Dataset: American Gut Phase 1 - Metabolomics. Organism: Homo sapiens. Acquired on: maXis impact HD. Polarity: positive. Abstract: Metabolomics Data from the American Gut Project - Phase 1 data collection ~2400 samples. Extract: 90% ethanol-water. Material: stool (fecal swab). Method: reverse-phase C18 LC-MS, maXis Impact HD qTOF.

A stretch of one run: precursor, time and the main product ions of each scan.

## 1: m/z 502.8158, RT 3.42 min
strong (>30%): 89.0581 133.0843 144.0776 177.1111 188.1009 221.1372 501.2630
medium (5-30%): 87.0454 95.0880 131.0760 134.0909 146.0930 155.0994 165.1260 166.0903 168.1059 175.0964 199.1258 210.1137 223.1650 232.1268 243.1207 254.1321 262.1315 263.1524 265.1681 272.1586 309.1866 316.0644 353.2285 371.1994 494.3006 494.7979 495.8962

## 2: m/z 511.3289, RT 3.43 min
strong (>30%): 89.0578 133.0865 177.1102 505.2924 509.2742
medium (5-30%): 117.0860 144.0764 166.0882 173.0749 175.0912 178.1136 183.1145 188.1061 207.1162 210.1150 219.1208 221.1308 232.1295 238.0384 243.1447 316.6950 349.1867 365.1738 373.8903 414.3381 439.7412 450.2319 455.2316 494.2980 494.7946 502.8052 503.3188 505.7991 507.2738 509.7459 509.7870

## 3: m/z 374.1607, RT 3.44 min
strong (>30%): 178.0312
medium (5-30%): 150.0368 179.0347 328.0997 374.1605
weak (<5%): 180.0284 223.0891

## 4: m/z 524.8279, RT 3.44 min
strong (>30%): 89.0585 133.0840 177.1106 221.1362 523.2734
medium (5-30%): 80.0519 87.0424 124.0800 131.0706 144.0788 146.0942 155.1006 166.0884 175.0934 188.1025 195.1221 199.1241 200.1238 208.1377 210.1152 219.1257 243.1552 254.1436 265.1692 274.1773 286.8984 295.7063 459.2799 507.2265 524.8218

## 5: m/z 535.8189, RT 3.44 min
strong (>30%): 89.0597 133.0847 177.1124 210.1177 221.1360 527.3089 527.8068 535.8161
medium (5-30%): 80.0535 131.0721 144.0764 166.0863 188.1036 188.1551 232.1300 243.1539 252.1690 254.1396 265.1606 284.1776 287.1716 289.1707 298.1696 298.6754 309.1925 320.1835 321.1948 353.2143 354.2199 524.8265 525.3285 525.8230 526.3315 533.3261 533.8486

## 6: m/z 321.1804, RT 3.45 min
strong (>30%): 126.0900 136.0751 150.0900 168.1009 178.0846 196.0970 275.1753 293.1875 303.1700 321.1812
medium (5-30%): 83.0841 108.0788 151.0925 179.0888 197.1007 233.1635 261.1575 294.1883 304.1721
weak (<5%): 107.0839 122.0967 134.0974 135.0697 137.0781 147.0788 166.0845 169.1060 215.1212 234.1710 262.1637 276.1764 305.1887

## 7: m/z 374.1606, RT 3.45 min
strong (>30%): 178.0316
medium (5-30%): 150.0363 179.0350 374.1609
weak (<5%): 180.0285 223.0896 328.0977

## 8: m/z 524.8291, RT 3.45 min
strong (>30%): 89.0582 133.0863 177.1109
medium (5-30%): 90.0635 124.0795 144.0742 155.0966 166.0889 175.0961 188.1023 199.1246 210.1155 221.1381 232.1258 243.1489 254.1425 265.1625 283.1748 298.1762 309.1903 321.1784 397.2460 516.3153 516.8130 523.2769
weak (<5%): 197.0779 339.7167 522.3059

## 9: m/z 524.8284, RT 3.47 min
strong (>30%): 89.0592 133.0836 177.1127
medium (5-30%): 80.1162 103.0372 124.0780 134.0895 146.0820 147.0610 166.0870 178.0315 186.1160 188.1017 199.1193 210.1188 221.1336 230.1432 232.1255 239.0763 243.1501 252.1780 254.1418 265.1645 298.1589 309.1880 391.1153 429.1964 507.2952 508.2953 516.3318 516.8088 522.2935 523.2801 524.8214

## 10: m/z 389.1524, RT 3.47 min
strong (>30%): 178.0320
medium (5-30%): 179.0335 328.0993 344.1135 389.1575
weak (<5%): 84.0796 89.0580 95.0849 105.0696 109.0049 117.9964 147.0434 150.0354 152.0362 157.0340 166.0298 167.0708 180.0192 180.0990 181.1229 183.9705 186.1242 197.0845 209.0719 210.9923 221.1317 267.0488 273.1389 284.2774 297.0939 307.2077 343.8802 345.1343 370.2283 373.1730 377.0081

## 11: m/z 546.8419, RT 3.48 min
strong (>30%): 89.0590 133.0846 177.1129 188.1027
medium (5-30%): 80.0527 102.0661 131.0712 144.0766 155.0993 166.0890 178.1204 199.0956 199.1255 210.1157 212.8903 221.1368 232.1300 243.1540 261.1320 265.1626 274.1949 276.1587 298.6788 319.1939 371.7074 386.7311 476.9948 479.2444 538.3246 545.2873 546.8340

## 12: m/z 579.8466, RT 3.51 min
strong (>30%): 89.0582 133.0850 569.3647 571.3353 579.8412
medium (5-30%): 131.0687 144.0769 155.0983 166.0892 175.0986 177.1096 188.1041 189.1072 209.1083 210.1178 221.1386 232.1286 243.1508 254.1432 265.1624 276.1549 295.6904 353.2108 560.3451 560.8351 561.1381 561.3461 563.2659 568.8552 569.8559 571.8287 572.3405 577.3754 577.8681

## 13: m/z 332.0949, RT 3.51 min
strong (>30%): 150.0373 152.0509 178.0308 180.0483 196.0420
medium (5-30%): 100.1098 107.0491 132.0860 133.0472 135.0445 139.1289 147.1148 151.0358 152.0094 152.0325 157.1097 170.0589 171.0664 179.0341 179.0746 179.1152 181.0527 183.0689 188.0891 191.0338 197.0486 214.1210 215.0829 275.0537 291.1727 296.0692 312.0638 313.1826 314.0937 314.2745 332.0910

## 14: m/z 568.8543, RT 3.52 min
strong (>30%): 89.0594 133.0843 144.0767 177.1116 221.1351 567.3048
medium (5-30%): 80.0554 87.0443 102.0670 109.8811 124.0796 131.0743 134.0876 166.0869 175.0938 188.1000 189.0529 199.1254 210.1124 232.1284 243.1505 251.1580 254.1401 265.1629 276.1566 287.1783 295.6918 296.1871 353.2235 395.2325 560.3453 560.8367

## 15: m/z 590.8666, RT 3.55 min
strong (>30%): 89.0585 133.0856
medium (5-30%): 87.0412 90.0603 103.0726 120.0748 124.0797 131.0659 135.0951 142.0994 144.0768 155.0969 166.0845 177.1079 178.1165 188.1032 199.1223 221.1324 232.1333 243.1526 252.1767 254.1435 265.1612 276.1569 440.2218 546.8591 568.8635 569.3392 582.3524 588.2632 589.3253 590.8619

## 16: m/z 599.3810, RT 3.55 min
strong (>30%): 89.0594 133.0834 177.1119 221.1388 254.1393 590.8690 593.3399 593.8499 599.3825
medium (5-30%): 87.0422 149.0996 189.0367 218.1021 232.1236 318.2122 348.7338 375.2269 450.2859 525.2935 557.3091 569.3163 569.3781 571.3501 579.3099 582.3494 591.3885 591.8818 593.3862 595.8721 597.3367 597.8348

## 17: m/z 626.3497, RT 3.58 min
strong (>30%): 623.0336 626.3546
medium (5-30%): 89.0591 133.0867 177.1155 210.1169 289.9450 351.9618 541.0120 615.3563 623.3345 623.8760 624.0377 624.3776
weak (<5%): 134.0887 144.0743 186.9620 188.1054 227.9214 242.9294 245.9388 247.9321 254.1378 266.9900 269.9384 276.1569 285.9401 287.9305 290.9227 352.9583 394.9770 479.0044 540.0133 559.0285 615.8710 622.0272

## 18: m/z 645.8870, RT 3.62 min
strong (>30%): 89.0583 133.0846 645.8824
medium (5-30%): 87.0433 102.0668 134.0912 144.0788 155.1012 164.1002 177.1108 178.1154 199.1341 221.1394 232.1308 233.1712 251.0823 339.1104 377.1387 467.2416 545.2654 611.3228 615.3498 626.3682 626.8057 634.9081 635.4086 637.3140 637.3657 638.2192 639.4952 643.4139 643.9250 644.0201

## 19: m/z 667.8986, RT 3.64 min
strong (>30%): 89.0585 133.0836 659.3872 665.4294 667.9022
medium (5-30%): 87.0441 123.0710 143.1050 177.1184 187.9851 192.0152 210.1218 214.1390 221.1447 276.1464 279.0022 340.1777 349.6878 367.1223 431.1685 470.4838 493.8091 517.7890 551.0831 569.3376 595.3491 615.3611 645.9107 653.5869 656.9231 657.4005 657.4476 657.9187 660.3832 665.9182 666.2993

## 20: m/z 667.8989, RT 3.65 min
strong (>30%): 89.0592 133.0835 177.1091 659.8734 659.9094 665.4231 667.9077
medium (5-30%): 80.0534 102.0683 134.0860 144.0744 178.1129 185.0557 210.1172 217.0593 221.1396 265.1693 283.1747 295.6904 310.1241 320.0140 331.1676 369.0705 491.2031 529.3273 531.1008 596.6514 622.0143 648.3734 656.9052 657.8919 659.3865 660.3679 665.2351 665.9143 666.0186

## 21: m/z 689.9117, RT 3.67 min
strong (>30%): 133.0835 166.0912 687.4433 687.9368 689.9153
medium (5-30%): 89.0564 102.0664 113.0591 151.1059 161.1235 177.1115 205.1330 221.1347 238.1477 239.1485 265.1604 283.1694 296.6996 327.1362 331.2185 334.9987 378.2094 385.3159 499.1445 520.2635 547.3049 551.0435 591.2565 594.8838 597.2634 668.0277 681.3983 681.9041 682.3842 686.9648 687.8974

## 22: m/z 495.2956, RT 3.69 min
strong (>30%): 396.3252 414.3360 415.3396
medium (5-30%): 397.3281 416.3440 495.2949
weak (<5%): 398.3381

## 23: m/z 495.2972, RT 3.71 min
strong (>30%): 396.3258 414.3371
medium (5-30%): 397.3268 414.2862 415.3397 495.2945
weak (<5%): 143.0658 210.1173 398.3328 416.3436 474.3576

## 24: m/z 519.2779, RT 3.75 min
strong (>30%): 519.2791
medium (5-30%): 213.1618 215.1264 221.1197 320.1806 398.3439 504.2403
weak (<5%): 84.0804 128.0601 135.0776 138.0940 145.1011 147.0785 160.0440 169.0998 175.0951 181.1315 198.9565 199.1273 205.0135 272.8225 300.0628 305.2082 319.1265 326.0684 339.2234 418.1657 423.3264 449.0050 457.1293 471.0831 473.2261 497.2378 499.2613 501.1755 516.2530

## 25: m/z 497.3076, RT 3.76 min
strong (>30%): 89.0601 124.0791 133.0879 177.1151 215.1261 398.3412 416.3535 417.3514
medium (5-30%): 80.0513 102.0696 131.0704 144.0764 162.1205 166.0931 190.1135 191.1236 208.1300 220.9181 221.1401 225.7766 228.1220 239.1167 264.8359 272.8314 285.0195 326.0609 347.2037 348.2151 385.1370 399.3370 408.2498 416.2690 435.2415 463.2482 479.2887 497.3095

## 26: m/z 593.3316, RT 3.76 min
strong (>30%): 343.1660 344.1723 345.1798 470.2672 593.3363
medium (5-30%): 166.0862 211.1211 212.1262 271.1452 285.1558 346.1820 468.2539 469.2605 471.2711 591.3221
weak (<5%): 89.0594 126.0908 167.1022 177.1130 178.0838 180.1054 225.1400 230.1601 232.1292 239.9139 269.1319 272.1388 273.1525 284.1511 286.1663 299.1751 430.8330 469.9464 472.2650 512.1296 566.2195

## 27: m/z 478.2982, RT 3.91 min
strong (>30%): 380.3291 381.3346 398.3464 478.3013
medium (5-30%): 102.0681 133.0651 133.0798 144.0784 161.1249 231.0707 252.0936 253.0815 254.1450 294.2606 302.2147 364.0413 382.3366 399.3381 399.3739 425.2549 430.4561
weak (<5%): 89.0577 188.1023 198.1241 204.1038 258.9899 275.1375 277.1805 301.1815 306.0826 318.2765 388.0788 400.3430 443.3229 466.2357 476.2839

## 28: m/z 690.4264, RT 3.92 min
strong (>30%): 215.1262 303.1763 690.4294
medium (5-30%): 89.0579 125.0968 133.0858 166.0914 177.1025 184.9158 189.1055 197.1164 215.1758 216.1423 259.1536 260.1557 290.1172 299.1216 330.1811 331.1830 334.1213 347.2021 348.6604 354.9836 395.1622 417.2536 448.2994 461.1668 504.6613 516.1993 537.2930 604.6509 609.7495 673.4120 687.2556 687.3942 687.8810

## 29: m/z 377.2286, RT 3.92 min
strong (>30%): 377.2326
medium (5-30%): 81.0694 93.0704 121.0652 121.1005 133.9650 155.0686 157.0982 166.0827 169.1016 175.0010 182.0005 193.1398 195.1166 206.0821 210.0805 218.1038 223.0856 239.1446 248.1543 261.1843 262.1460 305.2490 307.2372 320.0552 335.0429 336.1950 338.1125 338.6559 352.9473 357.2179 358.2402 359.1100 368.2022
weak (<5%): 210.1090 259.0966

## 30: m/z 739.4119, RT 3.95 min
strong (>30%): 739.4039
medium (5-30%): 125.0591 174.0736 177.1027 194.0911 203.0233 215.1316 217.1300 223.0717 223.0873 229.1418 316.7259 368.0372 411.2489 435.2253 451.2430 467.1687 487.1410 496.2720 524.0995 542.0264 549.3766 567.6750 603.9025 677.1610 719.0752 733.2654
weak (<5%): 127.0761 166.0843 178.0847 238.1426 345.1801 393.1757 530.5010 639.4191 736.4439

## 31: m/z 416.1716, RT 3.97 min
strong (>30%): 178.0319
medium (5-30%): 150.0328 179.0360 310.0782 312.1008 370.1093 416.1684
weak (<5%): 115.9596 137.0611 140.8431 152.0328 152.1053 174.0324 177.1306 223.0337 226.1236 239.1836 245.1752 249.1115 266.0919 273.1906 282.0900 289.1517 289.2036 297.1258 341.1762 354.1956 355.0848 370.2599 371.1058 375.1666 379.7473 396.0509 402.1516 414.3370

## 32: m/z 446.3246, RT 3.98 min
strong (>30%): 428.3137 429.3205 446.3288
medium (5-30%): 124.0427 128.0679 130.0870 147.1135 147.1770 148.1066 156.1041 157.0977 161.1335 166.0903 194.1046 201.1140 212.1030 231.0965 246.1617 255.2060 260.1463 271.2061 273.2215 274.0414 290.9944 296.1003 303.1814 305.0449 351.1832 365.6787 399.2979 416.2172 430.1989 430.3260 431.3143 431.3454 444.2605

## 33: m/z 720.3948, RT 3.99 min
strong (>30%): 676.4097 677.4078 720.4011
medium (5-30%): 163.1507 181.0980 192.0868 210.0948 259.1446 285.1795 292.1864 292.9257 303.1365 319.1596 335.0419 369.1343 383.1964 398.2806 407.1907 408.2398 409.2009 410.2241 425.2184 439.1128 447.2533 449.2601 463.3076 479.2965 530.3538 550.8626 582.3538 605.3326 673.1416 673.3522 678.3967 710.0878 718.3746

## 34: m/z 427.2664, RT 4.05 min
strong (>30%): 117.0899 427.2688
medium (5-30%): 89.0572 109.0964 121.0664 172.1091 174.0551 212.0495 233.1786 298.1656 330.8669 365.1518 410.2281 424.2752 425.1753 425.2420
weak (<5%): 86.0945 101.0940 121.0993 135.0988 176.1355 180.1039 210.0832 215.1278 233.1112 251.1856 281.1604 283.1544 294.1063 305.1357 308.1657 346.2631 371.2161 385.2531 401.2100 425.3091

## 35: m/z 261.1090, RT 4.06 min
strong (>30%): 261.1079
medium (5-30%): 114.9945 133.0991 148.1091 178.9881 185.1584 197.1140 200.2044 214.2062 223.0271 240.1321 246.0561 259.2846
weak (<5%): 88.0749 110.0785 120.0680 225.1495

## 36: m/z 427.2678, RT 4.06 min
strong (>30%): 427.2659
medium (5-30%): 365.1557 425.1440 425.1793 425.2870
weak (<5%): 115.0761 117.0929 131.0498 137.0100 137.0572 141.0920 144.8994 145.0904 148.0879 152.0854 164.0265 166.1310 169.1172 171.1402 175.1264 187.1492 198.1167 214.1654 244.0459 253.1063 271.1794 288.1704 288.9242 297.1196 364.2440 367.1740 389.0649 403.9524 420.6555 424.2849 425.2504

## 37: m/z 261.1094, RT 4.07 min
strong (>30%): 261.1078
medium (5-30%): 84.9607 98.9821 153.0588 168.9946 177.1618 201.1268 214.2114 231.1189 237.9438 239.0947 240.1205 247.0343
weak (<5%): 237.0128 238.0407

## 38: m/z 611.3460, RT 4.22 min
strong (>30%): 150.0896 168.1008 293.1869
medium (5-30%): 95.0069 118.9210 133.0873 139.1090 149.0195 149.0849 158.0594 160.0942 166.0884 184.0223 188.1007 212.1037 233.1651 253.0871 275.1736 276.1700 291.1713 294.1805 296.3310 318.1643 381.1190 443.1863 460.1173 478.9590 488.2872 489.1340 530.3128 548.1982 567.3445 574.3084 577.8711 608.3175 609.3224

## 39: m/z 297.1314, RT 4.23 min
strong (>30%): 297.1310
medium (5-30%): 85.1034 95.0851 96.0894 135.1115 137.0779 171.1121 173.1195 179.0999 197.0589 227.1395 229.0354 229.0759 237.1144 255.1361 257.0018 261.1385 268.1150 275.0783 281.1125 281.9111 295.1997 295.2471
weak (<5%): 171.0307 180.9968

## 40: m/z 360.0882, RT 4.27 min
strong (>30%): 136.0207 164.0159 210.0220
medium (5-30%): 121.0635 165.0191 192.0114 194.0247 211.0228 268.0781 342.0812 358.2843
weak (<5%): 93.0699 138.0362 139.0385 149.0555 166.0153 177.0573 183.1039 184.0421 201.0634 212.0163 212.1529 224.0380 229.9246 234.0231 253.0524 296.0727 324.0687
